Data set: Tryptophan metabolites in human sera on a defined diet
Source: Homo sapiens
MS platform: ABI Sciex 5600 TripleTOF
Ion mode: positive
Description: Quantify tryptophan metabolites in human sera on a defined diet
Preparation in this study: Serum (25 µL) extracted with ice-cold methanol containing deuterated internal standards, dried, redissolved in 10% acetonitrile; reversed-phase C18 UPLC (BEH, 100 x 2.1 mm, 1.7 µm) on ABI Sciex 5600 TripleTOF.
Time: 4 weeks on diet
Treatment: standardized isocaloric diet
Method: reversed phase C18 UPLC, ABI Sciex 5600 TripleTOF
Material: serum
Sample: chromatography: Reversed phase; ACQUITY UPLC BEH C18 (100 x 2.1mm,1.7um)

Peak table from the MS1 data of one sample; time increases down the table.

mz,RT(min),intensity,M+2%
105.078,14.99,2.0e2,-
123.091,14.99,1.7e2,-
421.290,14.99,1.2e2,-
261.246,14.99,1.1e2,-
385.753,14.99,7.9e1,-
451.360,15.03,2.8e2,-
326.377,15.03,1.5e2,-
284.294,15.03,1.5e2,-
395.373,15.03,1.1e2,-
261.249,15.07,2.9e2,-
151.125,15.07,1.9e2,-
479.891,15.07,1.7e2,-
365.312,15.07,1.5e2,-
300.262,15.07,1.4e2,-
419.798,15.07,1.3e2,-
471.883,15.07,1.2e2,-
387.300,15.07,1.0e2,-
126.973,15.07,1.0e2,-
405.380,15.07,1.0e2,-
378.367,15.07,9.9e1,-
393.254,15.07,8.9e1,-
169.138,15.10,7.5e2,-
156.152,15.10,2.5e2,-
178.137,15.10,1.9e2,-
448.438,15.10,1.9e2,-
139.123,15.10,1.8e2,-
482.868,15.10,1.8e2,-
449.361,15.10,1.6e2,-
400.375,15.10,8.0e1,-
279.124,15.10,7.6e1,-
141.104,15.14,1.8e2,-
457.875,15.14,1.6e2,-
460.854,15.14,1.3e2,-
243.236,15.14,9.6e1,-
188.072,15.14,8.0e1,-
357.839,15.14,7.5e1,-
159.152,15.14,6.6e1,-
257.275,15.14,5.2e1,-
283.257,15.18,3.7e2,-
487.385,15.18,3.5e2,-
335.294,15.18,1.2e2,-
431.436,15.18,1.0e2,-
262.252,15.18,1.0e2,-
371.149,15.18,8.7e1,-
423.397,15.18,8.1e1,-
387.309,15.18,7.8e1,-
137.108,15.22,8.5e2,-
343.285,15.22,6.2e2,-
91.061,15.22,5.8e2,-
81.075,15.22,4.7e2,-
111.089,15.22,4.6e2,-
95.092,15.22,3.9e2,-
336.818,15.22,9.0e1,-
497.398,15.22,8.8e1,-
460.868,15.22,7.9e1,-
453.353,15.22,7.1e1,-
441.333,15.26,7.2e2,18
237.247,15.26,6.0e2,-
294.274,15.26,4.3e2,-
150.103,15.26,3.1e2,-
276.260,15.26,1.7e2,-
391.829,15.26,8.7e1,-
421.299,15.26,6.5e1,-
321.275,15.30,4.8e2,-
281.278,15.30,4.4e2,-
209.211,15.30,4.2e2,-
229.167,15.30,3.5e2,-
433.346,15.30,1.2e2,-
395.285,15.30,6.7e1,-
324.325,15.33,6.9e2,-
333.315,15.33,6.1e2,-
346.309,15.33,3.8e2,-
447.399,15.33,3.5e2,-
438.340,15.33,2.9e2,-
191.198,15.33,2.0e2,-
361.207,15.33,1.3e2,-
365.303,15.33,1.1e2,-
439.389,15.33,7.9e1,-
213.133,15.33,7.8e1,-
350.296,15.33,7.6e1,-
420.796,15.33,6.4e1,-
390.314,15.33,6.2e1,-
280.192,15.33,6.0e1,-
315.209,15.37,9.0e2,-
491.354,15.37,1.2e2,-
337.307,15.37,8.0e1,-
405.416,15.37,6.9e1,-
401.386,15.37,5.6e1,-
95.092,15.41,6.5e2,-
180.116,15.41,4.1e2,-
315.290,15.41,3.3e2,-
111.126,15.41,1.4e2,-
403.818,15.41,1.2e2,-
295.185,15.41,8.6e1,-
74.065,15.41,5.0e1,-
371.141,15.45,9.6e1,-
355.267,15.49,1.6e2,-
313.184,15.49,1.2e2,-
419.797,15.49,8.8e1,-
410.809,15.53,9.2e2,-
435.321,15.53,5.5e2,-
397.378,15.53,4.4e2,-
422.813,15.53,3.5e2,-
377.358,15.53,3.2e2,-
219.196,15.53,3.1e2,-
343.233,15.53,3.1e2,-
479.388,15.53,2.9e2,-
412.314,15.53,2.8e2,-
487.349,15.53,2.7e2,-
364.351,15.53,2.7e2,-
423.820,15.53,2.6e2,-
223.191,15.53,2.5e2,-
195.138,15.53,2.4e2,-
367.377,15.53,2.2e2,-
403.405,15.53,2.2e2,-
380.290,15.53,2.2e2,-
395.327,15.53,2.1e2,-
392.257,15.53,2.1e2,-
436.392,15.53,2.0e2,-
150.142,15.53,1.9e2,-
402.304,15.53,1.9e2,-
488.350,15.53,1.8e2,-
403.324,15.53,1.7e2,-
322.280,15.53,1.7e2,-
362.211,15.53,1.6e2,-
409.431,15.53,1.5e2,-
125.106,15.53,1.4e2,-
403.823,15.53,1.4e2,-
337.313,15.53,1.4e2,-
293.240,15.53,1.3e2,-
363.206,15.53,1.3e2,-
126.971,15.53,1.3e2,-
295.259,15.53,1.2e2,-
282.280,15.53,1.2e2,-
167.049,15.53,1.1e2,-
235.197,15.53,1.1e2,-
345.318,15.53,1.1e2,-
205.179,15.53,1.0e2,-
187.077,15.53,6.0e1,-
179.124,15.53,5.8e1,-
429.368,15.56,9.0e2,-
227.223,15.56,4.7e2,-
209.211,15.56,3.0e2,-
297.272,15.56,2.0e2,-
191.198,15.56,1.9e2,-
61.044,15.56,1.5e2,-
428.358,15.56,1.3e2,-
361.313,15.56,1.2e2,-
437.332,15.56,1.1e2,-
226.203,15.56,8.3e1,-
164.159,15.56,7.8e1,-
199.113,15.56,7.3e1,-
185.133,15.56,6.2e1,-
473.399,15.60,9.4e2,-
451.415,15.60,2.2e2,-
363.346,15.60,1.2e2,-
327.237,15.60,1.1e2,-
445.416,15.60,1.0e2,-
256.288,15.60,8.6e1,-
213.206,15.64,5.6e2,-
199.189,15.64,4.8e2,-
185.173,15.64,3.1e2,-
228.220,15.64,2.7e2,-
339.220,15.64,2.6e2,-
181.176,15.64,2.5e2,-
366.303,15.64,2.5e2,-
153.141,15.64,2.2e2,-
241.240,15.64,2.1e2,-
143.119,15.64,1.7e2,-
177.181,15.64,1.5e2,-
129.102,15.64,1.4e2,-
283.204,15.64,1.2e2,-
115.084,15.64,9.0e1,-
442.353,15.64,8.5e1,-
416.833,15.64,7.0e1,-
351.283,15.64,6.4e1,-
85.107,15.64,6.2e1,-
473.201,15.68,8.0e2,-
380.252,15.68,3.0e2,-
171.154,15.68,3.0e2,-
185.171,15.68,2.9e2,-
409.342,15.68,2.6e2,-
424.323,15.68,2.5e2,-
449.413,15.68,2.5e2,-
157.136,15.68,2.4e2,-
305.278,15.68,2.3e2,-
195.194,15.68,2.1e2,-
167.159,15.68,1.9e2,-
367.337,15.68,1.7e2,-
236.191,15.68,1.6e2,-
417.419,15.68,1.2e2,-
199.225,15.68,8.9e1,-
127.159,15.68,8.8e1,-
141.176,15.68,6.4e1,-
308.328,15.72,8.2e2,-
361.345,15.72,2.2e2,-
214.205,15.72,1.7e2,-
489.407,15.72,1.5e2,-
291.300,15.72,1.2e2,-
321.245,15.72,1.2e2,-
